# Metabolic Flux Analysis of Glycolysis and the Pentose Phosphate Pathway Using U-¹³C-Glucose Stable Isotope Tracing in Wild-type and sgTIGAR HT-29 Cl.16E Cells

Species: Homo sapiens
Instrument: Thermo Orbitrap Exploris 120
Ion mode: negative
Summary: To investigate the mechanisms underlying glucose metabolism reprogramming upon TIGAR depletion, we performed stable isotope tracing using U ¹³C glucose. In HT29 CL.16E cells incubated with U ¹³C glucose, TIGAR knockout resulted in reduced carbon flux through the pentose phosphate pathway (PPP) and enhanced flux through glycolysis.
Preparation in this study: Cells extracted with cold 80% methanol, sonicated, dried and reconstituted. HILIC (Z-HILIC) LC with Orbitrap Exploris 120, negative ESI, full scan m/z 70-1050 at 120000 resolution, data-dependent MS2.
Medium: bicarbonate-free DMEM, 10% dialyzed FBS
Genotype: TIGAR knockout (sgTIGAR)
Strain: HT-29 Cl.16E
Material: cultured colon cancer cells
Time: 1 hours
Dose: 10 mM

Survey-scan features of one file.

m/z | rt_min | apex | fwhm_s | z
778.9764 | 6.17 | 1.8e5 | 2 | -
156.9269 | 6.17 | 1.7e5 | 3 | -
196.8853 | 6.17 | 8.7e5 | 2 | -
336.8589 | 6.17 | 6.3e5 | 2 | -
617.8919 | 6.17 | 6.0e5 | 2 | -
456.8081 | 6.17 | 5.6e5 | 2 | -
176.9169 | 6.17 | 4.8e5 | 2 | -
497.9428 | 6.17 | 3.9e5 | 2 | -
737.8418 | 6.17 | 3.4e5 | 2 | -
519.9244 | 6.17 | 2.5e5 | 2 | -
576.7570 | 6.17 | 2.4e5 | 2 | -
218.9052 | 6.17 | 2.3e5 | 2 | -
136.8917 | 6.17 | 2.0e5 | 5 | -
353.8989 | 6.17 | 1.9e5 | 2 | -
257.8450 | 6.17 | 1.7e5 | 2 | -
393.0106 | 6.18 | 3.9e5 | 3 | -
238.8914 | 6.18 | 2.3e5 | 3 | -
116.9286 | 6.18 | 6.4e5 | 9 | -
200.9451 | 6.18 | 3.5e5 | 4 | -
249.0382 | 6.18 | 2.7e5 | 2 | -
174.9374 | 6.19 | 1.2e6 | 2 | -
588.0750 | 6.19 | 1.2e6 | 3 | 1
594.0951 | 6.19 | 1.0e6 | 3 | 1
203.0230 | 6.19 | 3.1e5 | 3 | -
243.0180 | 6.19 | 3.1e5 | 2 | -
252.9148 | 6.19 | 3.0e5 | 2 | -
78.9591 | 6.19 | 1.5e6 | 3 | -
294.9934 | 6.19 | 1.0e6 | 1 | -
146.0458 | 6.19 | 3.3e5 | 1 | -
260.8733 | 6.19 | 2.4e5 | 4 | -
196.8948 | 6.19 | 2.3e5 | 1 | -
293.9971 | 6.19 | 2.2e5 | 2 | -
297.0003 | 6.19 | 2.1e5 | 1 | -
337.0405 | 6.19 | 1.8e5 | 1 | -
196.0365 | 6.20 | 1.8e6 | 1 | -
197.0398 | 6.20 | 1.3e6 | 1 | -
112.0122 | 6.20 | 7.3e5 | 1 | -
113.0155 | 6.20 | 7.1e5 | 1 | -
236.9880 | 6.20 | 7.1e5 | 4 | 1
115.0222 | 6.20 | 7.1e5 | 1 | -
87.0087 | 6.20 | 5.0e5 | 1 | -
114.0188 | 6.20 | 4.4e5 | 1 | -
129.0194 | 6.20 | 2.8e5 | 1 | -
282.9482 | 6.20 | 2.1e5 | 2 | -
314.9653 | 6.20 | 2.0e5 | 1 | -
136.0243 | 6.20 | 4.5e5 | 3 | -
135.0210 | 6.20 | 1.1e6 | 3 | -
96.9696 | 6.20 | 1.1e6 | 4 | -
116.9286 | 6.20 | 5.9e5 | 11 | -
117.0104 | 6.20 | 3.7e5 | 3 | -
88.0404 | 6.20 | 2.0e5 | 3 | -
141.0170 | 6.21 | 1.6e6 | 6 | -
146.9660 | 6.22 | 4.9e5 | 2 | -
282.9577 | 6.22 | 1.8e5 | 2 | -
263.0415 | 6.22 | 1.8e5 | 2 | -
241.0595 | 6.23 | 7.7e5 | 3 | 1
194.9058 | 6.23 | 9.7e5 | 3 | -
294.9934 | 6.24 | 2.4e5 | 2 | -
259.0225 | 6.24 | 1.1e6 | 2 | 1
647.9159 | 6.24 | 2.8e5 | 10 | -
196.0365 | 6.25 | 1.1e6 | 2 | -
197.0398 | 6.25 | 8.8e5 | 2 | -
195.0331 | 6.25 | 8.1e5 | 1 | -
211.0013 | 6.25 | 6.9e5 | 3 | -
308.9783 | 6.25 | 4.5e5 | 4 | -
113.0155 | 6.25 | 3.7e5 | 2 | -
196.8949 | 6.25 | 3.2e5 | 8 | -
689.0544 | 6.25 | 2.3e5 | 4 | -
88.0404 | 6.25 | 2.2e5 | 2 | -
187.9957 | 6.25 | 1.2e6 | 2 | -
203.0230 | 6.25 | 9.7e5 | 1 | -
236.0234 | 6.25 | 2.9e5 | 3 | -
265.4819 | 6.25 | 2.5e5 | 4 | -
184.9857 | 6.25 | 1.7e5 | 1 | -
527.9703 | 6.25 | 1.8e6 | 10 | -
96.9601 | 6.25 | 1.3e6 | 2 | -
529.9546 | 6.25 | 6.1e5 | 4 | -
625.9349 | 6.25 | 5.9e5 | 7 | -
711.0227 | 6.25 | 5.4e5 | 4 | -
614.9778 | 6.25 | 4.3e5 | 6 | 1
562.9059 | 6.25 | 2.6e5 | 6 | 1
346.0557 | 6.25 | 2.6e5 | 5 | -
814.9268 | 6.25 | 2.1e5 | 4 | -
1039.9693 | 6.25 | 1.9e5 | 3 | -
397.9201 | 6.26 | 1.9e6 | 4 | -
781.4557 | 6.26 | 1.0e6 | 3 | 2
415.9307 | 6.26 | 9.7e5 | 4 | 1
202.0263 | 6.26 | 9.4e5 | 5 | 1
792.4432 | 6.26 | 8.8e5 | 3 | 2
538.9483 | 6.26 | 7.7e5 | 4 | 1
427.0257 | 6.26 | 6.9e5 | 5 | 1
510.0018 | 6.26 | 6.8e5 | 3 | -
784.4654 | 6.26 | 6.6e5 | 3 | 2
803.4336 | 6.26 | 4.1e5 | 4 | -
607.9241 | 6.26 | 3.8e5 | 3 | 1
793.9433 | 6.26 | 3.3e5 | 3 | 2
278.8717 | 6.26 | 3.3e5 | 5 | -
521.9902 | 6.26 | 2.3e5 | 4 | 2
603.9566 | 6.26 | 2.3e5 | 7 | -
595.9968 | 6.26 | 2.2e5 | 4 | -
141.0170 | 6.26 | 1.0e6 | 4 | -
794.9511 | 6.26 | 6.6e5 | 3 | 2
194.0298 | 6.26 | 3.9e5 | 4 | -
345.0089 | 6.26 | 3.2e5 | 6 | -
796.4517 | 6.26 | 3.2e5 | 2 | 2
399.9175 | 6.26 | 3.1e5 | 4 | -
508.0115 | 6.26 | 2.8e5 | 4 | 1
284.9782 | 6.26 | 2.6e5 | 2 | -
304.4705 | 6.26 | 2.5e5 | 3 | 2
260.8608 | 6.26 | 2.3e5 | 3 | -
609.9609 | 6.27 | 1.8e6 | 7 | 1
530.4656 | 6.27 | 1.6e6 | 3 | 2
202.0788 | 6.27 | 1.4e6 | 4 | 1
431.0389 | 6.27 | 1.1e6 | 5 | 1
508.9984 | 6.27 | 9.4e5 | 4 | -
590.9886 | 6.27 | 4.3e5 | 4 | -
266.9824 | 6.27 | 4.3e5 | 4 | -
565.9552 | 6.27 | 4.1e5 | 3 | -
1034.9526 | 6.27 | 4.1e5 | 4 | 1
591.9931 | 6.27 | 4.0e5 | 3 | -
265.1479 | 6.27 | 2.3e5 | 4 | -
395.9133 | 6.27 | 2.1e5 | 2 | -
712.0259 | 6.27 | 1.9e5 | 4 | -
217.0031 | 6.27 | 1.1e6 | 8 | 1
196.0365 | 6.27 | 1.1e6 | 3 | -
532.9745 | 6.27 | 1.1e6 | 4 | 1
203.0866 | 6.27 | 8.1e5 | 4 | -
783.9641 | 6.27 | 7.6e5 | 3 | -
466.0021 | 6.27 | 6.8e5 | 4 | 1
545.9684 | 6.27 | 5.2e5 | 4 | -
803.9344 | 6.27 | 4.9e5 | 4 | 2
669.9695 | 6.27 | 3.1e5 | 4 | 1
398.9207 | 6.27 | 3.0e5 | 4 | -
447.9914 | 6.27 | 2.5e5 | 4 | -
785.4666 | 6.27 | 2.1e5 | 4 | 2
550.4415 | 6.27 | 2.0e5 | 3 | -
157.0357 | 6.27 | 2.0e5 | 4 | -
312.4638 | 6.27 | 1.9e5 | 5 | 2
135.0441 | 6.27 | 1.9e5 | 2 | -
806.4429 | 6.28 | 4.1e5 | 3 | 2
539.4492 | 6.28 | 4.0e5 | 5 | 2
541.4567 | 6.28 | 3.9e5 | 4 | 2
296.8823 | 6.28 | 2.7e5 | 3 | -
272.4806 | 6.28 | 1.8e5 | 3 | -
543.9444 | 6.28 | 1.8e5 | 9 | -
793.4429 | 6.28 | 4.9e5 | 4 | -
532.9872 | 6.28 | 4.3e5 | 10 | -
782.9578 | 6.28 | 3.6e5 | 3 | 2
814.4266 | 6.28 | 2.2e5 | 5 | 1
540.4495 | 6.28 | 1.9e5 | 2 | -
549.9398 | 6.29 | 1.2e6 | 7 | 1
554.9564 | 6.29 | 2.8e5 | 6 | -
74.0248 | 6.29 | 1.8e5 | 8 | -
805.9415 | 6.29 | 3.7e5 | 4 | -
135.0210 | 6.30 | 4.2e5 | 2 | -
113.0155 | 6.30 | 4.3e5 | 3 | -
87.0087 | 6.30 | 3.9e5 | 12 | -
691.9648 | 6.30 | 2.8e5 | 11 | -
631.9420 | 6.31 | 3.1e5 | 10 | -
730.0172 | 6.31 | 2.3e5 | 3 | -
196.0365 | 6.31 | 1.4e6 | 1 | -
741.0051 | 6.31 | 2.0e5 | 4 | 2
479.0275 | 6.31 | 1.9e5 | 2 | 2
203.0231 | 6.32 | 6.0e5 | 3 | -
194.0297 | 6.32 | 4.5e5 | 2 | -
954.0474 | 6.32 | 2.6e5 | 2 | -
85.0295 | 6.32 | 2.0e5 | 12 | -
195.0331 | 6.32 | 1.0e6 | 2 | -
247.0572 | 6.32 | 7.4e5 | 3 | 1
112.0121 | 6.32 | 5.5e5 | 7 | -
476.5192 | 6.32 | 4.9e5 | 3 | 2
272.0888 | 6.32 | 2.2e5 | 3 | -
487.5105 | 6.32 | 2.0e5 | 3 | 2
229.0466 | 6.33 | 1.9e6 | 2 | -
197.0398 | 6.33 | 1.0e6 | 9 | -
194.9058 | 6.33 | 8.6e5 | 1 | -
173.0092 | 6.33 | 5.6e5 | 8 | 1
113.0155 | 6.33 | 5.0e5 | 5 | -
114.0188 | 6.33 | 4.4e5 | 11 | -
304.0609 | 6.33 | 3.2e5 | 3 | 1
196.0365 | 6.33 | 1.3e6 | 3 | -
254.9912 | 6.33 | 1.0e6 | 2 | -
116.0256 | 6.33 | 5.7e5 | 9 | -
469.0446 | 6.33 | 3.1e5 | 5 | 1
113.0357 | 6.33 | 2.3e5 | 3 | -
132.0304 | 6.33 | 2.0e5 | 2 | -
447.0626 | 6.34 | 1.1e6 | 4 | 1
115.0222 | 6.34 | 5.1e5 | 11 | -
112.0122 | 6.34 | 5.8e5 | 5 | -
230.0500 | 6.34 | 1.7e5 | 3 | -
78.9590 | 6.34 | 1.4e6 | 2 | -
129.0194 | 6.34 | 2.8e5 | 9 | -
528.9739 | 6.34 | 2.3e5 | 6 | -
294.9934 | 6.35 | 3.4e5 | 6 | -
549.9524 | 6.36 | 4.5e5 | 8 | 1
168.9894 | 6.36 | 3.8e5 | 26 | -
96.9696 | 6.37 | 7.5e5 | 15 | -
713.9444 | 6.37 | 1.7e5 | 6 | -
303.0834 | 6.38 | 1.0e6 | 3 | 1
236.9880 | 6.38 | 5.1e5 | 8 | -
134.8947 | 6.38 | 3.5e5 | 7 | -
187.9957 | 6.38 | 2.9e5 | 4 | -
275.0174 | 6.38 | 7.3e5 | 4 | 1
288.9496 | 6.38 | 3.5e5 | 8 | -
88.0404 | 6.38 | 2.2e5 | 7 | -
78.9590 | 6.39 | 8.6e5 | 1 | -
317.0991 | 6.39 | 5.5e5 | 3 | 1
88.9880 | 6.39 | 7.4e5 | 8 | -
116.9286 | 6.39 | 5.5e5 | 2 | -
243.0623 | 6.39 | 2.1e5 | 5 | -
146.9660 | 6.40 | 2.3e5 | 2 | -
275.0885 | 6.40 | 5.7e5 | 2 | 1
376.0432 | 6.40 | 5.3e5 | 2 | 1
116.0256 | 6.40 | 3.2e5 | 2 | -
135.0210 | 6.41 | 4.8e5 | 14 | -
113.0155 | 6.41 | 3.2e5 | 1 | -
171.9106 | 6.41 | 3.0e5 | 7 | -
88.0404 | 6.41 | 2.1e5 | 4 | -
193.0264 | 6.41 | 1.3e6 | 2 | -
398.0252 | 6.41 | 2.8e5 | 2 | 1
271.0572 | 6.42 | 5.9e5 | 3 | 1
116.9286 | 6.43 | 6.4e5 | 3 | -
195.9058 | 6.43 | 2.7e5 | 12 | -
402.0109 | 6.43 | 1.0e6 | 4 | 1
194.9058 | 6.43 | 1.6e6 | 13 | -
272.8832 | 6.43 | 2.3e5 | 12 | -
610.0900 | 6.44 | 1.0e6 | 3 | 1
632.0721 | 6.44 | 2.2e5 | 3 | 1
134.8947 | 6.44 | 3.9e5 | 8 | -
168.9894 | 6.44 | 3.2e5 | 9 | -
615.1067 | 6.44 | 1.8e5 | 3 | 1
423.9929 | 6.44 | 1.7e5 | 4 | -
116.9286 | 6.46 | 6.9e5 | 2 | -
193.0264 | 6.46 | 3.8e5 | 1 | -
134.0473 | 6.47 | 5.0e5 | 12 | -
620.0202 | 6.48 | 1.4e6 | 3 | 1
764.0502 | 6.48 | 1.0e6 | 3 | 1
282.9578 | 6.48 | 1.9e5 | 10 | -
191.0197 | 6.49 | 1.4e6 | 2 | -
663.9842 | 6.49 | 2.4e5 | 3 | 1
82.4526 | 6.49 | 1.7e5 | 3 | -
116.9286 | 6.49 | 6.5e5 | 2 | -
88.0404 | 6.49 | 1.8e5 | 5 | -
143.9915 | 6.50 | 3.0e5 | 8 | -
141.0170 | 6.51 | 1.8e6 | 15 | -
146.9660 | 6.51 | 9.9e5 | 7 | -
116.9286 | 6.52 | 6.8e5 | 2 | -
195.0331 | 6.52 | 2.1e5 | 1 | -
305.0231 | 6.52 | 1.8e5 | 9 | -
113.0154 | 6.53 | 4.2e5 | 1 | -
197.0398 | 6.53 | 3.7e5 | 1 | -
112.0121 | 6.54 | 8.8e5 | 1 | -
114.0188 | 6.54 | 2.9e5 | 1 | -
194.0297 | 6.54 | 7.6e5 | 1 | -
175.0158 | 6.54 | 2.8e5 | 1 | -
632.0951 | 6.54 | 1.8e5 | 3 | 1
73.0295 | 6.55 | 1.0e6 | 1 | -
196.0365 | 6.55 | 1.7e6 | 1 | -
610.1130 | 6.55 | 8.5e5 | 7 | -
78.9590 | 6.56 | 1.1e6 | 1 | -
175.0158 | 6.56 | 5.9e5 | 1 | -
129.0194 | 6.56 | 5.5e5 | 3 | -
608.9155 | 6.56 | 4.5e5 | 4 | -
548.9076 | 6.56 | 4.1e5 | 4 | -
88.0121 | 6.56 | 2.4e5 | 5 | -
296.0038 | 6.56 | 2.0e5 | 3 | -
630.9112 | 6.56 | 1.9e5 | 4 | -
294.9934 | 6.56 | 1.8e6 | 4 | 1
297.0002 | 6.56 | 7.7e5 | 3 | 1
293.9971 | 6.56 | 5.0e5 | 3 | -
337.0405 | 6.56 | 4.2e5 | 4 | -
372.9707 | 6.56 | 3.2e5 | 3 | -
99.0088 | 6.56 | 2.2e5 | 3 | -
339.0470 | 6.56 | 2.0e5 | 2 | -
542.8995 | 6.56 | 1.8e5 | 4 | -
300.0104 | 6.56 | 1.7e5 | 2 | -
624.8882 | 6.57 | 2.3e5 | 4 | 1
602.9074 | 6.57 | 2.3e5 | 4 | 1
1032.8669 | 6.57 | 1.9e5 | 3 | 1
141.0169 | 6.57 | 1.3e6 | 1 | -
779.8891 | 6.57 | 3.7e5 | 2 | 1
509.9600 | 6.57 | 3.1e5 | 4 | -
203.0231 | 6.57 | 3.0e5 | 6 | -
526.9251 | 6.57 | 1.2e6 | 4 | 1
526.9127 | 6.57 | 7.0e5 | 4 | 1
488.9815 | 6.57 | 2.6e5 | 3 | -
323.0287 | 6.57 | 2.2e5 | 4 | -
790.8845 | 6.57 | 1.9e5 | 2 | 1
493.9459 | 6.58 | 1.4e6 | 3 | -
73.0295 | 6.58 | 1.4e6 | 3 | 1
586.9337 | 6.58 | 9.2e5 | 4 | 1
515.9287 | 6.58 | 5.1e5 | 3 | 2
757.9109 | 6.58 | 4.8e5 | 2 | 2
746.9197 | 6.58 | 3.7e5 | 3 | 2
1010.8840 | 6.58 | 3.1e5 | 2 | 1
520.9175 | 6.58 | 3.0e5 | 4 | 1
580.9293 | 6.58 | 2.1e5 | 4 | -
1011.3815 | 6.58 | 1.7e5 | 1 | 2
392.9034 | 6.58 | 1.5e6 | 5 | -
504.9311 | 6.58 | 8.3e5 | 4 | 1
542.9279 | 6.58 | 4.4e5 | 2 | -
408.0117 | 6.58 | 4.1e5 | 5 | -
768.9011 | 6.58 | 4.1e5 | 2 | 2
988.9023 | 6.58 | 2.4e5 | 3 | 1
505.4390 | 6.58 | 2.4e5 | 3 | -
496.4543 | 6.58 | 2.3e5 | 4 | 2
1021.8744 | 6.58 | 1.7e5 | 2 | 2
78.9590 | 6.59 | 1.6e6 | 2 | -
569.9687 | 6.59 | 5.0e5 | 5 | -
254.4701 | 6.59 | 2.4e5 | 5 | -
489.9839 | 6.59 | 2.0e5 | 3 | -
196.8949 | 6.59 | 1.9e5 | 3 | -
442.9748 | 6.59 | 1.8e5 | 6 | -
966.9292 | 6.59 | 1.7e5 | 3 | -
217.0030 | 6.59 | 9.5e5 | 7 | 1
494.4471 | 6.59 | 5.3e5 | 3 | 2
394.9007 | 6.59 | 2.4e5 | 4 | -
74.0247 | 6.59 | 1.8e5 | 5 | -
175.0248 | 6.60 | 1.1e6 | 1 | 1
410.9139 | 6.60 | 8.6e5 | 6 | 1
129.0194 | 6.60 | 6.2e5 | 1 | -
88.0404 | 6.60 | 2.6e5 | 14 | -
811.0131 | 6.60 | 5.3e5 | 3 | 1
822.0040 | 6.60 | 4.2e5 | 2 | 2
832.9943 | 6.60 | 2.5e5 | 3 | 2
197.0398 | 6.61 | 1.5e6 | 4 | -
157.0143 | 6.61 | 8.6e5 | 2 | 1
800.0220 | 6.61 | 3.9e5 | 2 | 2
393.9044 | 6.61 | 2.8e5 | 5 | 1
275.0174 | 6.61 | 2.2e5 | 4 | -
843.9865 | 6.61 | 2.0e5 | 2 | 1
194.0297 | 6.61 | 1.2e6 | 1 | -
114.0188 | 6.61 | 9.4e5 | 7 | -
116.0256 | 6.61 | 8.8e5 | 5 | -
569.0286 | 6.61 | 5.2e5 | 6 | 2
168.9894 | 6.61 | 5.1e5 | 9 | -
252.9604 | 6.61 | 3.9e5 | 5 | -
886.0978 | 6.61 | 3.3e5 | 5 | 2
580.0191 | 6.61 | 2.6e5 | 3 | 2
235.9736 | 6.61 | 1.7e5 | 6 | -
87.0087 | 6.62 | 1.2e6 | 9 | -
89.0244 | 6.62 | 4.4e5 | 42 | -
875.1069 | 6.62 | 4.3e5 | 5 | 2
811.5132 | 6.62 | 2.9e5 | 3 | 1
558.0377 | 6.62 | 1.7e6 | 4 | 2
201.0255 | 6.62 | 1.5e6 | 3 | -
554.1231 | 6.62 | 5.9e5 | 3 | 1
635.1207 | 6.62 | 3.9e5 | 5 | -
173.0092 | 6.62 | 1.6e6 | 9 | -
115.0222 | 6.62 | 1.1e6 | 6 | -
116.0256 | 6.62 | 8.6e5 | 5 | -
175.0158 | 6.62 | 6.2e5 | 4 | 1
130.9986 | 6.62 | 4.7e5 | 7 | -
197.0398 | 6.63 | 1.8e6 | 1 | -
615.1441 | 6.63 | 8.5e5 | 4 | -
864.1154 | 6.63 | 4.9e5 | 4 | 2
201.0710 | 6.63 | 4.5e5 | 5 | -
876.1078 | 6.63 | 3.8e5 | 5 | 1
86.0328 | 6.63 | 2.5e5 | 7 | -
178.0259 | 6.63 | 1.9e5 | 6 | -
296.0635 | 6.63 | 1.0e6 | 3 | 2
254.0783 | 6.63 | 9.9e5 | 4 | 1
143.0462 | 6.63 | 6.8e5 | 4 | -
88.0121 | 6.63 | 3.3e5 | 5 | -
482.1021 | 6.63 | 3.0e5 | 4 | 1
482.9718 | 6.63 | 2.0e5 | 2 | -
131.0261 | 6.63 | 1.9e5 | 8 | -
152.7872 | 6.63 | 1.8e5 | 2 | -
570.0299 | 6.63 | 1.8e5 | 4 | -
876.6084 | 6.63 | 1.8e5 | 4 | 2
129.0194 | 6.64 | 7.4e5 | 5 | -
85.0295 | 6.64 | 6.3e5 | 8 | -
307.0698 | 6.64 | 3.5e5 | 3 | -
210.0884 | 6.64 | 2.8e5 | 2 | -
130.0227 | 6.64 | 2.5e5 | 6 | -
711.0698 | 6.64 | 2.3e5 | 4 | -
197.0399 | 6.64 | 1.8e6 | 2 | -
128.0353 | 6.64 | 8.7e5 | 4 | -
316.0596 | 6.64 | 6.8e5 | 4 | 1
179.0462 | 6.64 | 2.7e5 | 4 | -
326.0429 | 6.64 | 2.1e5 | 3 | -
192.0231 | 6.65 | 1.9e6 | 5 | -
202.0788 | 6.65 | 1.5e6 | 6 | 1
203.0866 | 6.65 | 9.4e5 | 5 | -
306.5736 | 6.65 | 7.5e5 | 3 | 2
649.1013 | 6.65 | 5.9e5 | 5 | 1
853.1287 | 6.65 | 2.5e5 | 2 | 2
670.0617 | 6.65 | 1.7e5 | 4 | -
175.0159 | 6.66 | 5.6e5 | 3 | -
70.3478 | 6.66 | 3.3e5 | 5 | -
334.0264 | 6.66 | 2.7e5 | 4 | -
636.1374 | 6.66 | 2.1e5 | 5 | -
147.0299 | 6.66 | 1.7e5 | 6 | -
114.0189 | 6.67 | 8.8e5 | 2 | -
333.0286 | 6.67 | 5.5e5 | 3 | 2
361.9962 | 6.67 | 2.3e5 | 3 | -
667.0644 | 6.67 | 1.4e6 | 3 | 1
281.0375 | 6.67 | 3.8e5 | 5 | -
671.0831 | 6.67 | 2.9e5 | 4 | -
273.0018 | 6.67 | 2.2e5 | 3 | -
